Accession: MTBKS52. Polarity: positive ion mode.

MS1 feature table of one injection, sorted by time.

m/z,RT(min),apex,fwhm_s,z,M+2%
741.869,17.35,3.2e1,9,-,-
528.540,17.35,3.2e1,4,-,-
870.768,17.35,3.0e1,6,-,-
102.089,17.35,2.3e1,6,-,-
621.471,17.35,1.7e1,6,-,-
1074.732,17.35,1.6e1,5,-,-
684.646,17.36,4.7e1,5,-,-
518.469,17.36,4.3e1,9,-,-
406.328,17.36,3.9e1,4,-,-
657.619,17.36,3.8e1,4,-,-
575.401,17.36,3.5e1,4,-,-
393.287,17.36,2.9e1,8,-,-
217.102,17.36,1.6e1,3,-,-
136.024,17.36,1.5e1,9,-,-
170.093,17.36,1.5e1,4,-,-
808.786,17.36,1.2e1,5,-,-
525.517,17.37,4.3e1,21,-,-
401.938,17.37,4.1e1,4,-,-
541.547,17.37,3.6e1,9,-,-
708.720,17.37,3.6e1,6,-,-
605.894,17.37,3.4e1,7,-,-
385.294,17.37,2.3e1,5,-,-
573.511,17.38,4.1e1,3,-,-
493.445,17.38,2.0e1,7,-,-
628.575,17.39,6.4e1,48,-,-
556.578,17.39,5.1e1,4,-,-
659.635,17.39,4.6e1,6,-,-
482.462,17.39,4.2e1,4,-,-
511.492,17.39,3.3e1,6,-,-
462.844,17.39,1.6e1,6,-,-
570.592,17.39,5.3e1,13,-,-
684.632,17.39,5.2e1,3,-,-
838.828,17.39,5.1e1,25,-,-
703.683,17.39,3.1e1,3,-,-
495.463,17.39,2.8e1,4,-,-
530.835,17.39,2.5e1,4,-,-
567.563,17.40,6.6e1,29,-,-
513.514,17.40,2.9e1,5,-,-
438.392,17.40,2.1e1,4,-,-
598.833,17.40,1.5e1,7,-,-
611.627,17.41,5.4e1,10,-,-
569.576,17.41,4.9e1,5,-,-
700.675,17.41,4.8e1,9,-,-
704.708,17.41,4.7e1,4,-,-
466.437,17.41,2.4e1,6,-,-
486.507,17.41,2.2e1,14,-,-
520.484,17.42,5.5e1,5,-,-
486.497,17.42,2.3e1,6,-,-
723.713,17.42,1.6e1,5,-,-
551.536,17.43,6.6e1,7,-,-
589.542,17.43,5.9e1,30,-,-
645.599,17.43,5.4e1,4,-,-
556.477,17.43,2.7e1,4,-,-
517.456,17.43,2.1e1,7,-,-
877.849,17.43,2.0e1,4,-,-
705.815,17.43,1.9e1,4,-,-
639.541,17.43,1.9e1,4,-,-
485.499,17.43,1.7e1,3,-,-
467.407,17.43,1.6e1,4,-,-
107.970,17.43,1.1e1,3,-,-
609.615,17.44,6.4e1,5,-,-
770.850,17.44,5.4e1,3,-,-
549.519,17.44,5.3e1,10,-,-
555.561,17.44,5.1e1,20,-,-
480.445,17.44,3.3e1,13,-,-
712.658,17.44,2.6e1,5,-,-
563.527,17.45,6.5e1,17,-,-
656.613,17.45,5.3e1,5,-,-
838.817,17.45,5.2e1,4,-,-
533.480,17.45,4.5e1,16,-,-
547.491,17.45,4.4e1,18,-,-
528.542,17.45,3.4e1,7,-,-
657.588,17.45,3.3e1,4,-,-
693.699,17.45,3.1e1,5,-,-
945.838,17.45,2.2e1,12,-,-
571.606,17.45,1.7e1,6,-,-
649.630,17.45,6.6e1,6,-,-
577.545,17.45,6.4e1,28,-,-
665.658,17.45,5.8e1,4,-,-
684.627,17.45,5.3e1,5,-,-
691.690,17.45,3.9e1,4,-,-
505.442,17.45,2.6e1,4,-,-
707.741,17.45,2.5e1,3,-,-
615.551,17.46,4.9e1,8,-,-
700.668,17.46,4.7e1,15,-,-
535.505,17.46,3.8e1,5,-,-
640.688,17.46,3.6e1,5,-,-
482.471,17.46,3.3e1,3,-,-
877.834,17.46,3.0e1,8,-,-
507.465,17.46,2.5e1,5,-,-
593.460,17.46,1.5e1,5,-,-
553.551,17.47,6.3e1,10,-,-
639.655,17.47,5.1e1,5,-,-
587.511,17.47,4.7e1,5,-,-
668.621,17.47,4.4e1,6,-,-
558.489,17.47,4.2e1,4,-,-
541.563,17.47,3.9e1,4,-,-
514.523,17.47,3.3e1,6,-,-
705.716,17.47,2.8e1,6,-,-
631.598,17.48,5.5e1,13,-,-
663.663,17.48,5.4e1,9,-,-
906.814,17.48,4.1e1,7,-,-
521.488,17.48,4.1e1,10,-,-
537.906,17.48,3.6e1,7,-,-
687.645,17.48,3.2e1,6,-,-
326.876,17.48,2.6e1,10,-,-
695.718,17.48,2.0e1,7,-,-
541.441,17.48,1.9e1,6,-,-
642.589,17.49,6.1e1,16,-,-
494.465,17.49,5.0e1,16,-,-
527.522,17.49,3.7e1,3,-,-
686.425,17.49,3.5e1,4,-,-
760.765,17.49,2.0e1,3,-,-
565.540,17.50,6.6e1,9,-,-
539.532,17.50,6.5e1,24,-,-
770.837,17.50,5.9e1,4,-,-
600.544,17.50,5.8e1,4,-,-
537.507,17.50,5.1e1,8,-,-
659.627,17.50,4.8e1,9,-,-
716.690,17.50,4.6e1,5,-,-
677.664,17.50,4.6e1,8,-,-
129.987,17.50,4.5e1,15,-,-
401.942,17.50,3.9e1,6,-,-
544.478,17.50,3.8e1,6,-,-
685.637,17.50,3.2e1,5,-,-
485.346,17.50,1.3e1,5,-,-
702.676,17.50,4.9e1,4,1,-
640.569,17.50,4.8e1,3,-,-
523.492,17.50,4.2e1,10,-,-
556.579,17.50,4.0e1,9,-,-
557.455,17.50,2.7e1,6,-,-
938.772,17.50,2.7e1,4,-,-
452.407,17.50,2.5e1,5,-,-
707.699,17.50,2.4e1,5,-,-
530.844,17.50,2.2e1,5,-,-
803.776,17.50,2.0e1,3,-,-
787.813,17.50,1.6e1,5,-,-
496.480,17.51,6.1e1,26,-,-
586.530,17.51,5.9e1,6,-,-
601.523,17.51,5.6e1,4,-,-
673.639,17.51,4.1e1,12,-,-
399.312,17.51,3.9e1,7,-,-
483.461,17.51,2.5e1,6,-,-
841.784,17.51,1.9e1,7,-,-
776.741,17.51,1.6e1,4,-,-
637.638,17.52,6.2e1,7,-,-
583.587,17.52,5.1e1,6,-,-
597.615,17.52,4.4e1,3,-,-
653.654,17.52,4.3e1,4,-,-
629.571,17.52,3.8e1,10,-,-
468.444,17.52,2.8e1,4,-,-
796.764,17.52,2.0e1,3,-,-
503.426,17.52,1.5e1,5,-,-
634.879,17.53,6.6e1,5,-,-
605.575,17.53,6.5e1,14,-,-
520.481,17.53,5.1e1,7,-,-
542.554,17.53,4.4e1,7,-,-
469.926,17.53,4.4e1,4,-,-
682.628,17.53,4.2e1,5,-,-
734.777,17.53,3.8e1,3,-,-
504.440,17.53,3.4e1,6,-,-
643.598,17.53,3.1e1,3,-,-
466.443,17.53,2.9e1,6,-,-
537.917,17.53,2.5e1,4,-,-
694.475,17.53,1.5e1,3,-,-
619.602,17.54,6.6e1,17,-,-
484.482,17.54,4.5e1,18,-,-
716.704,17.54,3.9e1,4,-,-
598.633,17.54,3.6e1,4,-,-
129.990,17.54,3.4e1,4,-,-
701.658,17.54,3.2e1,6,-,-
710.665,17.54,3.1e1,5,1,-
338.340,17.54,2.8e1,6,-,-
746.773,17.54,2.5e1,4,-,-
619.449,17.54,1.7e1,3,-,-
619.590,17.55,6.0e1,5,-,-
549.508,17.55,4.7e1,7,-,-
585.616,17.55,2.4e1,5,-,-
546.492,17.56,5.5e1,7,-,-
551.525,17.56,5.3e1,4,-,-
670.607,17.56,5.1e1,5,-,-
557.462,17.56,4.0e1,4,-,-
687.645,17.56,3.8e1,9,-,-
730.728,17.56,3.3e1,5,-,-
381.333,17.56,2.0e1,3,-,-
614.558,17.56,6.5e1,9,-,-
621.599,17.56,6.2e1,3,-,-
685.433,17.56,5.2e1,8,-,-
535.496,17.56,4.3e1,10,-,-
691.688,17.56,3.6e1,8,-,-
693.711,17.56,3.0e1,6,-,-
585.498,17.56,2.9e1,5,-,-
703.657,17.56,2.8e1,4,-,-
497.476,17.56,2.6e1,4,-,-
502.430,17.56,1.9e1,4,-,-
429.311,17.56,1.8e1,5,-,-
526.528,17.57,6.6e1,15,-,-
661.642,17.57,6.1e1,13,-,-
567.557,17.57,6.1e1,6,-,-
649.643,17.57,5.3e1,6,-,-
677.677,17.57,4.5e1,5,-,-
718.709,17.57,4.4e1,5,-,-
689.655,17.57,3.7e1,4,-,-
571.492,17.57,3.6e1,3,-,-
585.600,17.57,2.5e1,5,-,-
452.423,17.57,2.1e1,6,-,-
149.935,17.57,1.9e1,4,-,-
909.756,17.57,1.5e1,5,-,-
533.477,17.58,2.9e1,4,-,-
495.464,17.58,2.4e1,5,-,-
685.441,17.59,5.1e1,4,-,-
679.699,17.59,2.7e1,4,-,-
514.537,17.59,2.6e1,4,-,-
764.524,17.59,1.6e1,4,-,-
932.786,17.59,1.0e1,3,-,-
702.672,17.60,4.3e1,5,-,-
401.943,17.60,3.7e1,4,-,-
685.624,17.60,2.7e1,6,-,-
102.128,17.61,4.3e1,4,-,-
682.605,17.61,2.6e1,5,-,-
243.942,17.61,2.3e1,2,-,-
105.954,17.61,2.1e1,11,-,-
876.798,17.61,1.8e1,10,-,-
731.718,17.61,1.7e1,8,-,-
581.457,17.61,1.3e1,7,-,-
1006.746,17.63,5.0e1,5,-,-
401.933,17.63,4.2e1,6,-,-
530.839,17.63,2.8e1,4,-,-
1142.732,17.63,2.5e1,5,-,-
938.770,17.64,4.6e1,11,-,-
809.855,17.64,4.5e1,9,-,-
877.843,17.64,4.2e1,4,-,-
570.591,17.64,4.1e1,4,-,-
625.633,17.64,4.1e1,4,-,-
561.513,17.64,3.5e1,3,-,-
129.989,17.64,3.4e1,12,-,-
839.839,17.64,3.0e1,7,-,-
227.954,17.64,2.4e1,5,-,-
572.502,17.65,3.8e1,3,-,-
1278.704,17.65,3.5e1,10,-,-
1450.725,17.65,3.5e1,3,-,-
626.552,17.65,3.5e1,11,-,-
530.456,17.65,2.8e1,6,-,-
1414.663,17.65,1.6e1,6,-,-
1246.754,17.66,6.4e1,10,-,-
593.575,17.66,6.3e1,3,-,-
1314.737,17.66,5.2e1,3,-,-
597.615,17.66,5.0e1,13,-,-
673.885,17.66,4.5e1,11,-,-
1074.734,17.66,3.8e1,11,-,-
1013.832,17.66,3.7e1,5,-,-
728.706,17.66,3.2e1,9,-,-
786.799,17.66,3.1e1,3,-,-
1285.776,17.66,1.9e1,8,-,-
495.474,17.66,1.6e1,3,-,-
605.890,17.67,4.8e1,5,-,-
406.328,17.67,4.4e1,14,-,-
611.617,17.67,4.3e1,7,-,-
1008.790,17.67,2.4e1,3,-,-
796.765,17.67,1.5e1,5,-,-
870.779,17.67,4.5e1,11,-,-
537.898,17.67,3.7e1,7,-,-
975.810,17.67,2.7e1,5,-,-
446.883,17.67,2.4e1,4,-,-
513.509,17.67,1.9e1,5,-,-
602.552,17.68,6.1e1,3,-,-
591.550,17.68,5.4e1,4,-,-
421.332,17.68,3.7e1,8,-,-
542.550,17.68,3.2e1,5,-,-
525.503,17.68,3.0e1,4,-,-
635.865,17.68,2.6e1,5,-,-
500.527,17.68,2.3e1,5,-,-
628.577,17.69,5.6e1,3,-,-
659.615,17.69,3.5e1,3,-,-
573.511,17.69,3.4e1,4,-,-
555.569,17.69,3.4e1,5,-,-
498.499,17.69,3.3e1,4,-,-
1006.764,17.69,3.2e1,3,-,-
771.835,17.69,2.9e1,9,-,-
685.624,17.69,2.9e1,4,-,-
574.532,17.70,5.9e1,3,-,-
877.843,17.70,4.6e1,6,-,-
700.684,17.70,4.3e1,5,-,-
945.830,17.70,3.7e1,11,-,-
406.336,17.70,3.7e1,5,-,-
668.621,17.70,3.6e1,4,-,-
494.468,17.70,3.3e1,7,-,-
1144.768,17.70,2.4e1,5,-,-
500.512,17.70,2.3e1,7,-,-
683.626,17.70,2.0e1,4,-,-
486.503,17.70,1.8e1,2,-,-
469.921,17.71,6.5e1,14,-,-
520.472,17.71,4.7e1,5,-,-
242.927,17.71,3.9e1,4,-,-
1013.813,17.71,3.7e1,7,-,-
480.453,17.71,3.0e1,4,-,-
907.835,17.71,2.6e1,4,-,-
504.455,17.71,2.4e1,4,-,-
313.232,17.71,2.1e1,6,-,-
443.329,17.71,2.0e1,5,-,-
1346.706,17.71,2.0e1,6,-,-
635.630,17.72,5.7e1,10,-,-
734.783,17.72,5.5e1,14,-,-
469.928,17.72,5.3e1,3,-,-
700.666,17.72,5.1e1,4,-,-
575.527,17.72,4.9e1,6,-,-
742.709,17.72,2.4e1,9,-,-
940.815,17.72,2.0e1,7,-,-
672.640,17.72,6.0e1,13,-,-
642.585,17.72,5.1e1,4,-,-
551.538,17.72,5.0e1,7,-,-
684.632,17.72,4.5e1,9,-,-
629.579,17.72,4.1e1,6,-,-
802.774,17.72,4.1e1,5,-,-
643.582,17.72,4.1e1,7,-,-
482.455,17.72,3.7e1,4,-,-
484.487,17.72,3.4e1,11,-,-
547.495,17.72,3.4e1,5,-,-
760.790,17.72,2.9e1,10,-,-
470.472,17.72,2.3e1,5,-,-
1482.677,17.72,1.2e1,4,-,-
649.634,17.73,5.9e1,9,-,-
591.562,17.73,5.9e1,6,-,-
617.577,17.73,5.3e1,9,-,-
600.542,17.73,5.2e1,8,-,-
584.613,17.73,3.8e1,8,-,-
509.483,17.73,2.9e1,9,-,-
746.722,17.73,2.2e1,5,-,-
647.622,17.74,6.2e1,6,-,-
692.698,17.74,6.0e1,7,-,-
577.549,17.74,5.8e1,5,-,-
512.515,17.74,5.5e1,7,-,-
496.483,17.74,5.0e1,9,-,-
702.686,17.74,4.5e1,7,-,-
682.628,17.74,3.8e1,4,-,-
694.715,17.74,3.4e1,5,-,-
685.635,17.74,3.3e1,6,-,-
725.675,17.74,2.3e1,6,-,-
944.785,17.74,1.5e1,4,-,-
1126.752,17.74,1.4e1,4,-,-
818.770,17.74,1.4e1,2,-,-
534.506,17.75,5.7e1,6,-,-
546.502,17.75,5.1e1,7,-,-
673.635,17.75,5.0e1,7,-,-
701.658,17.75,4.1e1,4,-,-
556.584,17.75,3.3e1,4,-,-
726.684,17.75,2.8e1,4,-,-
787.822,17.75,2.6e1,5,-,-
399.301,17.75,1.4e1,6,-,-
534.495,17.76,6.6e1,4,-,-
605.569,17.76,5.7e1,4,-,-
583.593,17.76,4.9e1,4,-,-
613.531,17.76,2.9e1,6,-,-
551.524,17.77,5.8e1,4,-,-
628.568,17.77,5.0e1,3,-,-
559.500,17.77,3.9e1,3,-,-
555.559,17.77,3.7e1,4,-,-
338.346,17.77,2.4e1,6,-,-
686.658,17.78,6.2e1,4,-,-
692.686,17.78,5.6e1,7,-,-
520.488,17.78,5.2e1,4,-,-
523.498,17.78,4.9e1,9,-,-
670.623,17.78,4.8e1,4,-,-
518.466,17.78,3.9e1,13,-,-
615.560,17.78,3.9e1,9,-,-
872.792,17.78,1.6e1,4,-,-
575.518,17.78,5.4e1,4,-,-
532.474,17.78,4.3e1,2,-,-
539.527,17.78,4.1e1,7,-,-
494.479,17.78,3.5e1,3,-,-
585.509,17.78,3.5e1,3,-,-
750.682,17.78,1.4e1,5,-,-
546.494,17.79,5.6e1,7,-,-
537.511,17.79,4.6e1,6,-,-
663.671,17.80,5.6e1,6,-,-
675.658,17.80,4.2e1,9,-,-
699.647,17.80,2.3e1,5,-,-
192.979,17.82,6.0e1,2,-,-
103.507,17.82,5.6e1,2,-,-
404.795,17.83,4.2e1,4,-,-
411.793,17.83,3.4e1,3,-,-
243.886,17.83,5.8e1,5,-,-
274.864,17.84,5.8e1,5,-,-
387.802,17.84,2.7e1,3,-,-
687.601,17.84,1.2e1,4,-,-
124.958,17.86,2.9e1,7,-,-
213.892,17.87,5.7e1,5,-,-
328.889,17.87,3.9e1,5,-,-
137.986,17.87,3.4e1,8,-,-
122.962,17.87,1.8e1,4,-,-
370.828,17.88,2.4e1,5,-,-
254.907,17.89,4.4e1,2,-,-
239.891,17.89,3.8e1,4,-,-
411.759,17.89,1.7e1,4,-,-
132.931,17.89,1.7e1,3,-,-
277.865,17.90,5.4e1,2,-,-
200.996,17.90,3.6e1,6,-,-
273.893,17.90,2.9e1,5,-,-
256.900,17.90,2.9e1,4,-,-
292.871,17.90,2.1e1,3,-,-
